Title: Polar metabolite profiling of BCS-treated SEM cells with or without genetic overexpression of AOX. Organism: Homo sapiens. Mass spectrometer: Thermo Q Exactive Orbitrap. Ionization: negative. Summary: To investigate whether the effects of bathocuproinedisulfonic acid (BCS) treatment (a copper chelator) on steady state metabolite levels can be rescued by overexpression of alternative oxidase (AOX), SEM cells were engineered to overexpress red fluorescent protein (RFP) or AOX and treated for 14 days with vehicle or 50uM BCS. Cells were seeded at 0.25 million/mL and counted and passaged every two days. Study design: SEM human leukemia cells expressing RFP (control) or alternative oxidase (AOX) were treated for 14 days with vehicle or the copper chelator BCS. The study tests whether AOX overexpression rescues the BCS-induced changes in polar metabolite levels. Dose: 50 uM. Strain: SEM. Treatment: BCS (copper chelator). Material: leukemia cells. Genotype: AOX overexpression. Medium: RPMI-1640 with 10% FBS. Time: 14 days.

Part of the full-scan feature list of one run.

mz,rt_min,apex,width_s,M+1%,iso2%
129.030,2.54,1.0e5,77,-,-
93.019,2.54,8.0e4,29,-,-
627.954,2.54,6.7e4,9,-,-
290.990,2.56,1.1e5,14,11,7
74.991,2.57,2.1e5,52,-,-
92.021,2.57,1.5e5,23,-,-
170.991,2.57,8.3e4,11,-,-
103.040,2.57,8.0e4,41,-,-
211.098,2.60,7.8e4,18,-,-
135.045,2.60,7.3e4,36,-,-
210.023,2.62,1.3e5,14,-,-
187.061,2.62,1.2e5,33,-,-
201.113,2.62,8.7e4,12,-,-
426.956,2.62,8.6e4,12,-,-
152.035,2.62,7.1e4,21,-,-
123.045,2.62,7.0e4,12,-,-
221.945,2.62,6.1e4,9,-,-
151.001,2.65,1.2e5,15,-,-
139.994,2.65,7.0e4,20,-,-
198.954,2.65,6.7e4,9,-,-
239.129,2.65,6.4e4,11,-,-
146.025,2.65,6.1e4,9,-,-
148.987,2.67,2.9e5,6,-,-
133.994,2.67,2.8e5,76,-,-
179.055,2.67,2.4e5,66,-,-
149.002,2.67,1.2e5,12,-,-
410.959,2.67,1.1e5,14,-,-
248.080,2.67,1.0e5,11,-,-
149.009,2.67,9.0e4,20,-,-
179.976,2.67,6.4e4,11,-,-
221.022,2.67,6.1e4,6,-,-
337.979,2.70,1.1e5,8,-,-
169.098,2.70,8.3e4,39,-,-
100.985,2.70,7.6e4,6,-,-
93.001,2.70,7.5e4,24,-,-
199.134,2.70,6.9e4,20,-,-
154.015,2.70,6.6e4,9,-,-
469.956,2.72,1.9e5,36,-,-
83.014,2.72,2.9e5,11,-,-
178.928,2.72,1.9e5,24,-,-
112.988,2.72,1.3e5,12,-,-
148.945,2.72,1.3e5,26,-,-
130.017,2.72,9.5e4,18,-,-
123.056,2.72,7.8e4,17,-,-
173.018,2.72,7.1e4,29,-,-
126.011,2.75,1.0e6,14,-,-
178.983,2.75,5.1e5,26,-,-
179.000,2.75,4.4e5,18,-,-
128.009,2.75,3.6e5,14,-,-
192.067,2.75,2.5e5,35,-,-
76.970,2.75,2.5e5,96,-,-
143.071,2.75,2.1e5,105,-,-
170.009,2.75,1.7e5,12,-,-
171.066,2.75,1.6e5,77,-,-
200.002,2.75,1.3e5,26,-,-
389.986,2.75,1.0e5,17,30,-
159.066,2.75,1.0e5,14,-,-
250.144,2.75,9.2e4,5,-,-
306.966,2.75,8.3e4,26,-,-
116.035,2.75,7.3e4,17,-,-
166.040,2.75,7.2e4,18,-,-
178.975,2.75,6.7e4,8,-,-
221.082,2.75,6.1e4,5,-,-
261.937,2.77,1.2e6,15,7,-
364.061,2.77,2.9e5,20,25,-
310.002,2.77,2.9e5,12,-,-
413.942,2.77,2.6e5,18,-,-
384.963,2.77,1.6e5,9,-,-
180.999,2.77,1.5e5,12,-,-
222.972,2.77,1.1e5,21,-,-
84.009,2.77,1.0e5,18,-,-
96.977,2.77,8.9e4,14,-,-
193.061,2.77,7.4e4,9,-,-
767.547,2.77,6.2e4,6,-,-
178.984,2.80,4.6e5,15,-,-
151.005,2.80,1.4e5,54,-,-
148.945,2.80,1.1e5,14,-,-
500.920,2.80,1.1e5,38,-,-
429.022,2.80,1.0e5,14,-,-
72.009,2.80,8.3e4,8,-,-
127.015,2.80,8.2e4,14,-,-
113.024,2.80,7.4e4,27,-,-
126.905,2.80,7.1e4,8,-,-
219.968,2.80,6.9e4,17,-,-
345.996,2.80,6.7e4,8,-,-
177.092,2.80,6.5e4,12,-,-
110.991,2.80,6.4e4,12,-,-
468.953,2.82,1.0e6,41,-,-
224.977,2.82,9.1e5,54,-,-
166.985,2.82,3.3e5,70,-,-
178.930,2.82,1.9e5,8,-,-
379.007,2.82,1.9e5,4,-,-
74.991,2.82,1.7e5,26,-,-
484.926,2.82,1.6e5,29,20,-
137.997,2.82,8.9e4,9,-,-
434.070,2.82,8.8e4,44,-,-
155.108,2.82,7.5e4,8,-,-
114.019,2.82,7.4e4,9,-,-
266.013,2.82,6.7e4,13,-,-
146.025,2.82,6.1e4,6,-,-
448.966,2.85,1.3e6,53,-,-
260.028,2.85,5.1e5,23,34,-
148.023,2.85,2.0e5,71,-,-
549.949,2.85,1.8e5,20,23,20
541.050,2.85,1.5e5,15,-,-
157.051,2.85,1.3e5,51,-,-
185.112,2.85,1.3e5,87,-,-
470.949,2.85,1.1e5,36,25,-
262.974,2.85,9.0e4,42,-,-
257.239,2.85,7.2e4,8,-,-
159.102,2.85,7.1e4,24,-,-
153.979,2.85,6.9e4,11,-,-
194.996,2.85,6.4e4,6,-,-
180.996,2.87,3.2e5,57,-,-
149.042,2.87,1.4e5,33,-,-
151.000,2.87,1.2e5,11,-,-
440.954,2.87,9.5e4,44,-,-
121.998,2.87,7.4e4,11,-,-
218.984,2.87,7.3e4,18,-,-
147.986,2.87,7.2e4,17,-,-
136.994,2.90,1.2e6,21,-,-
519.068,2.90,7.3e5,24,27,-
165.992,2.90,4.7e5,81,-,-
102.002,2.90,1.9e5,11,-,-
577.123,2.90,1.6e5,20,25,8
144.030,2.90,1.4e5,17,-,-
123.056,2.90,1.0e5,24,-,-
225.981,2.90,9.6e4,32,-,-
178.051,2.90,9.1e4,26,-,-
443.934,2.90,8.6e4,21,-,-
120.994,2.90,8.5e4,11,-,-
408.004,2.90,8.5e4,24,-,-
154.087,2.90,7.6e4,17,-,-
124.003,2.90,7.4e4,6,-,-
181.061,2.90,7.0e4,8,-,-
117.056,2.90,6.9e4,9,-,-
228.205,2.90,6.5e4,6,-,-
122.995,2.92,4.9e5,76,-,-
149.994,2.92,3.0e5,69,-,-
165.997,2.92,2.6e5,68,-,-
222.970,2.92,1.6e5,29,-,-
223.980,2.92,1.5e5,56,-,-
714.927,2.92,1.5e5,35,-,-
130.017,2.92,1.3e5,11,-,-
132.012,2.92,1.2e5,9,-,-
122.033,2.92,9.5e4,20,-,-
163.051,2.92,6.7e4,9,-,-
199.134,2.92,6.4e4,9,-,-
194.007,2.92,6.4e4,8,-,-
121.983,2.95,1.7e5,66,-,-
536.094,2.95,1.5e5,27,-,-
159.066,2.95,1.0e5,12,-,-
219.968,2.95,7.0e4,18,-,-
444.927,2.95,6.6e4,32,-,-
449.969,2.97,2.3e5,51,-,-
447.036,2.97,6.7e4,39,-,-
150.002,2.97,1.4e6,94,-,-
353.049,2.97,9.1e5,12,20,6
122.007,2.97,5.8e5,45,-,-
179.992,2.97,4.5e5,76,-,-
100.040,2.97,3.8e5,12,-,-
87.009,2.97,2.6e5,18,-,-
260.034,2.97,2.1e5,17,-,-
98.025,2.97,1.3e5,15,-,-
96.977,2.97,1.1e5,33,-,-
127.076,2.97,9.8e4,15,-,-
763.565,2.97,8.1e4,6,-,-
183.102,2.97,7.9e4,12,-,-
218.984,2.97,6.6e4,9,-,-
533.991,3.00,3.7e5,28,28,-
124.994,3.00,3.6e5,39,-,-
442.932,3.00,3.1e5,26,-,-
368.965,3.00,2.4e5,15,22,-
178.929,3.00,2.0e5,11,-,-
199.982,3.00,1.9e5,18,-,-
162.993,3.00,1.5e5,51,-,-
133.087,3.00,1.3e5,9,-,-
163.985,3.00,9.5e4,41,-,-
371.016,3.00,8.9e4,21,-,-
170.991,3.00,8.8e4,17,-,-
116.035,3.02,1.5e5,14,-,-
139.994,3.02,9.5e4,15,-,-
133.017,3.02,7.6e4,44,-,-
227.021,3.02,6.1e4,6,-,-
179.988,3.05,4.0e5,60,-,-
149.000,3.05,3.0e5,36,-,-
81.046,3.05,1.4e5,94,-,-
370.973,3.05,8.2e4,14,-,-
298.003,3.05,7.9e4,15,-,-
522.853,3.05,7.4e4,24,-,-
137.024,3.05,6.9e4,12,-,-
190.054,3.07,2.6e5,27,-,-
180.999,3.07,1.1e5,14,-,-
339.029,3.07,7.8e4,18,-,-
99.045,3.07,7.1e4,8,-,-
109.040,3.07,6.4e4,6,-,-
521.991,3.09,2.3e5,17,-,-
348.978,3.09,1.0e5,14,-,-
121.029,3.10,1.4e6,29,-,-
490.880,3.10,8.5e5,41,22,24
397.947,3.10,8.0e5,24,-,-
256.046,3.10,5.3e5,27,-,-
407.001,3.10,3.5e5,26,-,-
415.007,3.10,2.3e5,20,-,-
110.025,3.10,1.8e5,78,-,-
185.118,3.10,9.3e4,27,-,-
303.497,3.10,8.4e4,5,-,-
346.980,3.10,8.3e4,19,-,-
230.986,3.10,6.6e4,8,-,-
178.984,3.12,4.5e5,20,-,-
179.000,3.12,3.8e5,8,-,-
399.943,3.12,1.1e5,20,-,-
209.057,3.12,1.1e5,17,-,-
115.004,3.12,8.1e4,6,-,-
452.967,3.12,7.1e4,14,-,-
93.019,3.12,7.1e4,18,-,-
284.956,3.12,6.6e4,12,-,-
128.035,3.15,2.7e5,106,-,-
244.945,3.15,9.8e4,21,-,-
155.071,3.15,7.4e4,6,-,-
254.067,3.15,7.0e4,16,-,-
259.039,3.15,6.4e4,11,-,-
480.890,3.17,1.7e5,18,-,-
367.017,3.17,6.7e4,6,-,-
123.008,3.17,2.1e5,6,-,-
154.984,3.17,1.7e5,5,-,-
241.144,3.17,8.1e4,5,-,-
177.092,3.17,7.5e4,11,-,-
179.000,3.20,4.1e5,6,-,-
149.000,3.20,2.7e5,17,-,-
742.954,3.20,1.3e5,20,-,-
127.003,3.20,1.1e5,59,-,-
154.966,3.20,8.7e4,6,-,-
117.056,3.20,8.7e4,15,-,-
96.999,3.20,7.9e4,27,-,-
149.009,3.20,7.4e4,20,-,-
449.011,3.20,6.8e4,6,-,-
194.006,3.20,6.4e4,6,-,-
379.991,3.22,2.1e5,19,-,-
110.025,3.22,1.9e5,24,-,-
170.001,3.22,1.5e5,15,-,-
158.127,3.22,1.2e5,9,-,-
163.061,3.22,1.1e5,59,-,-
137.997,3.22,1.0e5,10,-,-
185.118,3.22,8.9e4,7,-,-
463.905,3.22,7.5e4,7,-,-
257.049,3.22,6.3e4,21,-,-
137.940,3.22,6.3e4,9,-,-
122.007,3.25,5.7e5,7,-,-
186.114,3.25,3.6e5,27,-,-
238.072,3.25,2.9e5,18,-,-
149.042,3.25,1.5e5,27,-,-
118.041,3.25,9.9e4,17,-,-
130.023,3.25,9.9e4,18,-,-
458.856,3.27,8.0e4,21,-,-
378.988,3.27,1.5e6,21,-,-
204.981,3.27,3.6e5,13,-,-
151.981,3.27,2.9e5,53,-,-
413.959,3.27,2.9e5,15,-,-
287.997,3.27,2.3e5,16,-,-
131.035,3.27,1.8e5,20,-,-
106.995,3.27,1.2e5,6,-,-
672.910,3.27,1.1e5,23,-,-
398.995,3.27,1.1e5,22,-,-
163.113,3.27,8.4e4,27,-,-
493.878,3.27,6.6e4,20,-,-
290.979,3.29,7.6e5,21,11,-
167.994,3.30,1.1e6,16,6,-
383.966,3.30,4.5e5,24,-,-
322.980,3.30,3.6e5,55,24,-
186.004,3.30,2.4e5,13,-,-
148.946,3.30,1.2e5,16,-,-
163.985,3.30,1.0e5,7,-,-
94.995,3.30,9.2e4,12,-,-
212.002,3.30,8.9e4,15,-,-
299.044,3.30,8.7e4,10,-,-
98.967,3.30,8.5e4,15,-,-
282.252,3.30,6.9e4,3,-,-
161.009,3.32,3.5e5,18,-,-
204.976,3.32,2.2e5,9,-,-
212.973,3.32,1.9e5,13,-,-
150.998,3.32,1.5e5,10,-,-
135.056,3.32,1.4e5,6,-,-
261.149,3.32,1.0e5,21,-,-
337.980,3.32,6.3e4,13,-,-
288.015,3.34,6.8e4,12,-,-
89.024,3.35,8.8e5,61,-,-
448.920,3.35,2.8e5,26,-,-
153.988,3.35,2.1e5,10,-,-
71.014,3.35,2.1e5,28,-,-
584.909,3.35,1.8e5,6,-,-
908.838,3.35,1.8e5,10,-,-
151.999,3.35,1.6e5,15,-,-
277.181,3.35,1.1e5,9,-,-
324.976,3.35,8.8e4,3,-,-
257.030,3.35,7.8e4,13,-,-
504.915,3.37,8.4e4,9,-,-
135.030,3.37,7.1e5,109,-,-
552.934,3.37,3.5e5,10,20,23
88.004,3.37,1.5e5,90,-,-
145.051,3.37,1.4e5,19,-,-
158.126,3.37,1.4e5,10,-,-
130.017,3.37,1.3e5,6,-,-
159.066,3.37,1.0e5,10,-,-
185.028,3.37,1.0e5,7,-,-
145.014,3.37,8.9e4,16,-,-
178.984,3.40,3.9e5,9,-,-
398.002,3.40,2.9e5,34,-,-
148.988,3.40,2.6e5,7,-,-
152.982,3.40,2.3e5,6,-,-
379.007,3.40,2.3e5,34,-,-
135.002,3.40,1.7e5,66,-,-
207.995,3.40,1.5e5,27,-,-
169.014,3.40,1.4e5,10,-,-
126.990,3.40,1.0e5,10,-,-
463.904,3.42,8.1e4,4,-,-
461.907,3.42,6.1e5,33,-,-
209.002,3.42,3.8e5,58,-,-
106.995,3.42,2.1e5,15,-,-
878.866,3.42,1.8e5,7,-,-
404.929,3.42,1.1e5,20,-,-
248.080,3.42,1.0e5,6,-,-
213.186,3.42,9.7e4,6,-,-
291.160,3.42,8.0e4,6,-,-
449.921,3.42,7.9e4,9,-,-
626.954,3.42,7.6e4,7,-,-
370.035,3.42,7.0e4,9,-,-
854.887,3.45,1.1e6,24,34,-
876.868,3.45,4.3e5,19,-,-
153.988,3.45,2.6e5,6,-,-
886.858,3.45,2.4e5,15,-,-
137.036,3.45,1.7e5,12,-,-
127.967,3.45,1.2e5,10,-,-
109.987,3.45,1.1e5,6,-,-
427.170,3.47,3.0e5,8,-,-
188.952,3.47,1.7e5,6,-,-
108.994,3.47,1.4e5,6,-,-
269.248,3.47,1.0e5,9,-,-
216.933,3.50,4.4e5,27,-,-
140.971,3.50,2.0e5,13,-,-
367.971,3.52,8.1e5,33,17,-
426.913,3.52,7.7e5,12,-,-
168.966,3.52,4.1e5,36,-,-
153.988,3.52,4.0e5,6,-,-
462.901,3.52,2.9e5,34,-,-
154.014,3.52,1.9e5,19,-,-
341.957,3.52,1.3e5,9,-,-
148.946,3.52,1.2e5,12,-,-
414.937,3.54,1.5e5,9,-,-
427.999,3.54,1.2e5,12,-,-
152.971,3.55,1.4e6,49,-,-
294.960,3.55,1.2e6,26,-,-
150.986,3.55,8.5e5,32,-,-
191.020,3.55,3.6e5,37,-,-
85.029,3.55,2.9e5,36,-,-
520.962,3.55,2.5e5,10,-,-
149.043,3.55,1.2e5,12,-,-
427.015,3.56,3.1e5,22,-,-
427.879,3.56,1.6e5,15,-,-
844.897,3.57,3.8e5,13,-,-
220.018,3.57,3.5e5,6,-,-
275.987,3.57,3.0e5,9,-,-
392.986,3.57,2.7e5,32,-,-
94.996,3.59,4.8e5,6,-,-
229.954,3.59,4.5e5,22,-,-
290.957,3.59,3.0e5,7,-,-
414.918,3.59,2.3e5,6,-,-
371.065,3.59,1.6e5,10,-,-
430.929,3.61,1.1e6,39,-,-
184.952,3.62,4.5e5,15,-,-
856.884,3.62,3.6e5,19,-,-
113.960,3.62,2.8e5,13,-,-
105.019,3.62,2.8e5,111,-,-
264.160,3.62,2.4e5,6,-,-
263.954,3.62,1.5e5,10,-,-
426.860,3.64,3.6e5,10,-,-
101.024,3.64,1.2e6,10,-,-
293.967,3.64,1.2e6,43,-,-
151.963,3.64,9.3e5,46,-,-
339.961,3.64,6.8e5,41,-,-
73.029,3.64,4.7e5,12,-,-
212.965,3.64,4.6e5,10,-,-
92.014,3.64,3.5e5,18,-,-
108.975,3.64,2.1e5,18,-,-
199.948,3.64,2.1e5,16,-,-
178.929,3.64,1.9e5,18,-,-
277.144,3.64,1.6e5,6,-,-
243.989,3.66,1.3e5,6,-,-
111.009,3.67,1.2e6,16,-,-
260.923,3.67,6.0e5,31,-,-
106.996,3.67,4.8e5,10,-,-
141.955,3.67,4.7e5,10,-,-
106.736,3.67,3.9e5,24,-,-
190.970,3.67,3.8e5,16,-,-
293.952,3.67,3.8e5,7,-,-
230.962,3.67,2.5e5,12,-,-
269.049,3.67,2.2e5,9,-,-
291.956,3.69,1.5e6,31,-,-
170.958,3.69,1.5e6,50,-,-
114.968,3.69,1.1e6,50,-,-
